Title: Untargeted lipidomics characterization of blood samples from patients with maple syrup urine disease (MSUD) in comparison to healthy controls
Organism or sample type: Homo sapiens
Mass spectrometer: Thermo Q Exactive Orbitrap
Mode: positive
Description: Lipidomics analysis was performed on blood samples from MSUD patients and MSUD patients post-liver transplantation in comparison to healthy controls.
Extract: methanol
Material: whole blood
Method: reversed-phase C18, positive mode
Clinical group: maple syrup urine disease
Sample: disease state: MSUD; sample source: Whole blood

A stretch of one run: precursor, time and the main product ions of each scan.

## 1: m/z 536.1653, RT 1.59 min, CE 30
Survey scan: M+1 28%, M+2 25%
mz,intensity
490.9303,49
489.8348,53
355.1567,43
324.2057,49
299.0626,100
280.8184,44
275.7335,43
167.0549,65
90.0651,42
68.0638,39

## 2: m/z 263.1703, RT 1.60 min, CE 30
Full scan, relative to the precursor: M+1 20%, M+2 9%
mz,intensity
183.1935,16
179.0765,44
161.0662,100
148.1665,13
147.0517,15
137.0300,33
119.0191,91
101.0089,26
98.0962,14
73.9407,15

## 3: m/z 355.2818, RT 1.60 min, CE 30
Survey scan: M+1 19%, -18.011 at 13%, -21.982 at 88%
mz,intensity
355.2805,100
231.8194,39
198.8286,35
88.1127,37

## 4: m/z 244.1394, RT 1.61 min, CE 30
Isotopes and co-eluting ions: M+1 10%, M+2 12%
mz,intensity
184.0815,8
179.0765,72
179.0402,9
161.0659,95
160.0452,33
158.8977,5
142.0350,62
137.0296,57
124.0245,6
119.0192,100
101.0089,22
80.0690,5
56.9229,4

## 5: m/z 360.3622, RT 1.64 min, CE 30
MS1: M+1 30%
mz,intensity
360.3618,100
268.2993,26
165.8971,12
137.8441,11
91.0546,19
59.9846,10

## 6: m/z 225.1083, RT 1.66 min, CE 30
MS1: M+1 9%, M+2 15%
mz,intensity
216.1070,5
179.0764,30
161.0660,29
160.0461,36
142.0351,100
137.0294,31
124.0249,9
119.0194,57
102.1282,4
101.0090,18
95.0153,4

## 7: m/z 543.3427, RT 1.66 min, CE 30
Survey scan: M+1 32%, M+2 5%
mz,intensity
435.0771,9
116.0386,9
108.1181,8
104.1292,7
92.9559,9
59.0614,100

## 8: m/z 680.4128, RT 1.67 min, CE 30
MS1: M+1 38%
mz,intensity
174.7465,30
152.4747,30
151.7372,34
125.3084,29
91.5532,100
80.2935,29
74.2374,29
65.1306,31
54.0059,31

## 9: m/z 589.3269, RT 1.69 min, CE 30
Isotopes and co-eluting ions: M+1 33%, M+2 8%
mz,intensity
428.9236,4
393.8791,5
59.0614,100

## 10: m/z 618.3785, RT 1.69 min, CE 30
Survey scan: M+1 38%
mz,intensity
466.4658,5
447.2610,4
144.0026,5
88.1128,100

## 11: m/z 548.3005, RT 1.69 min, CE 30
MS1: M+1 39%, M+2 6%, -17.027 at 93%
mz,intensity
270.0220,7
133.0643,15
119.0859,100
60.9231,5

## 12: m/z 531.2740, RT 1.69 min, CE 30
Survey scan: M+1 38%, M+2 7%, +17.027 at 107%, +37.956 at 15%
mz,intensity
274.4468,4
133.0648,9
119.0859,100

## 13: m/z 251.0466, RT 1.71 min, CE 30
mz,intensity
251.0462,38
149.0228,26
59.0502,100
56.9299,10

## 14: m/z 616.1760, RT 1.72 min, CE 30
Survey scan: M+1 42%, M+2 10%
mz,intensity
616.1763,100
557.1610,79
393.8674,10
362.9113,9
355.2331,12
123.9300,8
115.0241,9
86.0969,14

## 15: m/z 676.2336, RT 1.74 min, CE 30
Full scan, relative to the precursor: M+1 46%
mz,intensity
616.1765,100
557.1630,36
184.0733,16

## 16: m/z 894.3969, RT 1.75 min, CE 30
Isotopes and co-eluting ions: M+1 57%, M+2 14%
mz,intensity
656.1684,90
594.1628,62
521.1399,100
177.9058,53
93.8726,46

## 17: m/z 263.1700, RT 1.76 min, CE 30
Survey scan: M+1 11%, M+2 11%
mz,intensity
179.0761,78
161.0654,88
137.0294,37
119.0195,100
101.0090,16
99.9811,14
77.0503,13

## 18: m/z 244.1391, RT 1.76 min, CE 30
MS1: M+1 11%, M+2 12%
mz,intensity
184.0819,10
179.0765,72
179.0391,5
161.0658,91
160.0449,22
142.0350,72
137.0293,44
127.8593,5
124.0246,8
119.0193,100
102.1422,5
101.0089,23

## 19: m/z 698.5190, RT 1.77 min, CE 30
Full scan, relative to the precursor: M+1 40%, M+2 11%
mz,intensity
583.4146,100
577.4833,75
392.7606,72
237.1047,75
145.8296,70

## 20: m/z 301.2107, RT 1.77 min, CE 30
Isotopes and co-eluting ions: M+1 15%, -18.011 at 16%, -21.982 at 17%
mz,intensity
167.1739,100
136.9395,87
124.8971,85
63.9722,76

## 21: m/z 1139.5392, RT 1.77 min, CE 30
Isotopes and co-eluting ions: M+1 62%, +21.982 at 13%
mz,intensity
1037.2900,26
616.1761,100
199.1117,20
139.0726,22
104.1073,26
91.8796,20
84.9059,21

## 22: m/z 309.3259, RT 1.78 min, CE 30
mz,intensity
309.3264,100
259.2296,11
220.1176,10
214.8944,11
59.0500,43

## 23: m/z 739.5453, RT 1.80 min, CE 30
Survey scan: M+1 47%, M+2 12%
mz,intensity
723.2665,29
300.3459,22
78.0820,20
59.0613,100

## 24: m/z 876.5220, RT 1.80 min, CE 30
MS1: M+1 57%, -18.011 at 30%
mz,intensity
538.1606,26
283.9787,25
262.5180,26
155.5564,25
146.5876,22
91.5522,100
88.0402,30
77.6384,22
72.4111,21

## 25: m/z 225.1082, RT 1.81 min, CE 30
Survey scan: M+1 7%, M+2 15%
mz,intensity
179.0769,26
161.0657,32
160.0453,44
142.0350,100
137.0294,20
124.0246,10
119.0193,71
101.0091,13
71.9037,5
67.0867,5
66.0512,5

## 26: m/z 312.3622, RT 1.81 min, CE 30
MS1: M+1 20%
mz,intensity
312.3623,100
127.0731,6
91.5532,27
61.5431,6

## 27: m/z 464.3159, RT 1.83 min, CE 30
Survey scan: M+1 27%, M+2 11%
mz,intensity
273.2517,10
172.1154,13
132.9362,9
88.1130,100
83.9974,8
74.0976,11
66.9263,8
62.9410,8

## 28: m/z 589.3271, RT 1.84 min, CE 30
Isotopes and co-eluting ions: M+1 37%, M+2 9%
mz,intensity
511.1364,33
260.4612,27
154.2200,22
99.5650,24
91.5530,100
85.0053,24
84.3996,22
70.8744,22
65.5957,25
63.5090,21
59.0613,92
58.2897,19
52.1313,23
50.0892,25

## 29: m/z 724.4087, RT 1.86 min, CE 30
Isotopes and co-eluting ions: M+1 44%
mz,intensity
88.1128,100

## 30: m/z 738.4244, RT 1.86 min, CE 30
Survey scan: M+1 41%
mz,intensity
102.1282,100
60.0818,4

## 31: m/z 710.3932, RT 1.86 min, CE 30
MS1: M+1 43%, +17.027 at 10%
mz,intensity
74.0973,100

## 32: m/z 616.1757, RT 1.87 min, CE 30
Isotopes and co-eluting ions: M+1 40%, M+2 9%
mz,intensity
616.1769,100
557.1621,61
498.1487,14
377.6620,8
261.0001,8
67.0329,7

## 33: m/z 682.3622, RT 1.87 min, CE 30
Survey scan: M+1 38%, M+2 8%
mz,intensity
664.3344,87
385.9199,100
158.1555,84
123.8433,76
95.9956,72
56.9385,71

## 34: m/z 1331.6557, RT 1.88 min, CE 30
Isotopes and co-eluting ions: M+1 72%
mz,intensity
974.5090,100
884.9377,80
338.1615,62
310.8200,72
160.9983,69
119.0795,58

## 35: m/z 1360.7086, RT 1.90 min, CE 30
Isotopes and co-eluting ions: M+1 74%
mz,intensity
1049.6239,96
1016.9642,100
887.4432,92
564.5035,87
514.0269,92
280.3325,100
162.9751,72
138.0249,73

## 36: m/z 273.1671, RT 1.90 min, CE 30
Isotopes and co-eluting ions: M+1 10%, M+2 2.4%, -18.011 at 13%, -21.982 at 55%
mz,intensity
273.1663,100
192.1477,9
180.9082,8
67.0152,6

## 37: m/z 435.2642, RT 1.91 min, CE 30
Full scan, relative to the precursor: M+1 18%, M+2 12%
mz,intensity
205.1122,17
125.9672,14
67.9166,14
59.0615,100

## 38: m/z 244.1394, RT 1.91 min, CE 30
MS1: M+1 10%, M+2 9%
mz,intensity
179.0766,47
161.0661,72
160.0459,18
143.0562,7
142.0351,50
137.0299,42
119.0194,100
101.0091,27
92.9915,4

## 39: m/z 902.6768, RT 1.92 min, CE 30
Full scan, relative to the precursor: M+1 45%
mz,intensity
417.1490,52
392.8237,47
133.0859,69
95.0870,38
92.8783,39
89.0602,100
64.0214,34

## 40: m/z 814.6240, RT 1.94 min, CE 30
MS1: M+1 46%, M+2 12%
mz,intensity
437.0750,28
236.2032,23
184.0734,77
133.0858,33
89.0603,100

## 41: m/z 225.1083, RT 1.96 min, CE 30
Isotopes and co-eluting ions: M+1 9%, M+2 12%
mz,intensity
198.8852,7
197.0655,6
179.0767,28
161.0662,39
160.0462,42
142.0349,100
137.0296,23
124.0249,8
119.0193,51
102.1285,8
101.0092,12
76.9877,5
70.9292,5
68.0986,5
59.9517,5
57.9660,5

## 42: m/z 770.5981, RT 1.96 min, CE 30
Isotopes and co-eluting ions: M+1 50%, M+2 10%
mz,intensity
437.9570,27
265.1030,26
186.0256,28
184.0746,29
133.0860,56
126.9232,22
89.0603,100

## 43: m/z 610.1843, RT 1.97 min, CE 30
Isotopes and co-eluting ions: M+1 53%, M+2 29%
mz,intensity
355.0728,55
306.6294,45
148.4127,40
91.5539,100
91.0580,62
77.3618,40
63.5339,34
55.9055,36
51.2467,34

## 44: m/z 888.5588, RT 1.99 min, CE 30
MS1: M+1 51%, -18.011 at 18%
mz,intensity
577.0701,98
526.0514,95
520.9630,100
482.3689,92
212.8993,100
141.8193,80
69.0215,75

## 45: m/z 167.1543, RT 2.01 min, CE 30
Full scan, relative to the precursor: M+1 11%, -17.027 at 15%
mz,intensity
167.1543,100
149.0233,13
105.9812,4

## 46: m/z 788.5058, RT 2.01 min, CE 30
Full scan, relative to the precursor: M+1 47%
mz,intensity
483.3018,23
262.3114,21
198.0553,22
184.0737,100
165.9774,24
85.0558,19

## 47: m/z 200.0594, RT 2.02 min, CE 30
mz,intensity
176.9833,51
116.9862,100
111.8536,31
98.9760,92
98.9181,35

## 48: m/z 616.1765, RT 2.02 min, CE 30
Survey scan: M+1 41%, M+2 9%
mz,intensity
616.1769,100
557.1649,75
497.1390,13
316.6605,14
119.9434,11
65.0127,10

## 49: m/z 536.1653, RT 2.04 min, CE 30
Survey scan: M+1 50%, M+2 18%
mz,intensity
442.1810,40
299.0616,100
81.0571,32
76.9045,31

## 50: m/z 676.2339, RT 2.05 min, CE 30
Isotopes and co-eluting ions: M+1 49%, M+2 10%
mz,intensity
616.1766,100
557.1639,36
156.2767,4
91.5562,5
91.5513,7
68.4642,7

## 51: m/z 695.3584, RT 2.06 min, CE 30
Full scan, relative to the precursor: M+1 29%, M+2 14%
mz,intensity
574.8065,12
494.7509,10
493.1118,10
329.0257,9
214.2529,8
210.2064,8
198.2167,9
132.0523,9
123.1256,9
59.0614,100

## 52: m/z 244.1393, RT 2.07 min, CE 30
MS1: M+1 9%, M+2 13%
mz,intensity
184.0821,4
179.0766,62
169.0856,4
161.0660,69
160.0452,21
142.0352,59
137.0297,38
135.1220,5
124.0251,7
119.0194,100
101.0090,20

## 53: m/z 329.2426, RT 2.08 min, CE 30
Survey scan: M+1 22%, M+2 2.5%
mz,intensity
329.2412,22
277.9795,14
209.1157,15
178.1281,17
127.0155,14
98.9848,100
75.9684,13

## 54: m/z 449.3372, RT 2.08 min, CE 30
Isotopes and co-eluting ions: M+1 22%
mz,intensity
361.2782,24
335.4433,19
244.3287,22
143.1063,14
101.2203,13
91.5522,18
59.0615,100

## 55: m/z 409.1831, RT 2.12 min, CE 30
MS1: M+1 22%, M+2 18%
mz,intensity
376.4462,17
286.7305,16
286.3163,17
207.8849,19
204.0884,22
172.1150,100
116.0534,80
107.9544,16
97.0171,14
59.9911,17
57.0709,36

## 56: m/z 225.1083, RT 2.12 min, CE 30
mz,intensity
201.1115,8
193.9999,8
179.0767,29
161.0660,37
160.0455,36
142.0349,100
137.0299,21
119.0195,63
101.0090,17
79.9083,8
75.9531,8

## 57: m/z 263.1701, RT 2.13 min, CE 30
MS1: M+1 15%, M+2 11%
mz,intensity
179.0765,53
161.0659,100
137.0294,34
119.0194,84
108.9092,11
101.0089,19

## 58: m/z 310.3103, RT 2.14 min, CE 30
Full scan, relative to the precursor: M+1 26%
mz,intensity
310.3097,100
275.2724,43
249.1586,44
241.7893,32
149.1327,35
135.1177,53
117.9588,31
102.0308,28
97.1017,92
96.0198,31
83.0862,93
81.0707,47
71.0864,50
69.0708,62
57.0709,39
57.0347,25

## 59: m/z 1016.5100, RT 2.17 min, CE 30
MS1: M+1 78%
mz,intensity
825.0236,12
734.1808,13
616.1778,100
557.1609,18
307.7582,11
165.9208,12
89.9864,9
77.0699,10

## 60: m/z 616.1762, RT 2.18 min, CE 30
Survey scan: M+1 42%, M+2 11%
mz,intensity
616.1808,100
557.1638,51
516.3386,21
263.7822,16
174.0231,16
83.0228,16
81.9359,16
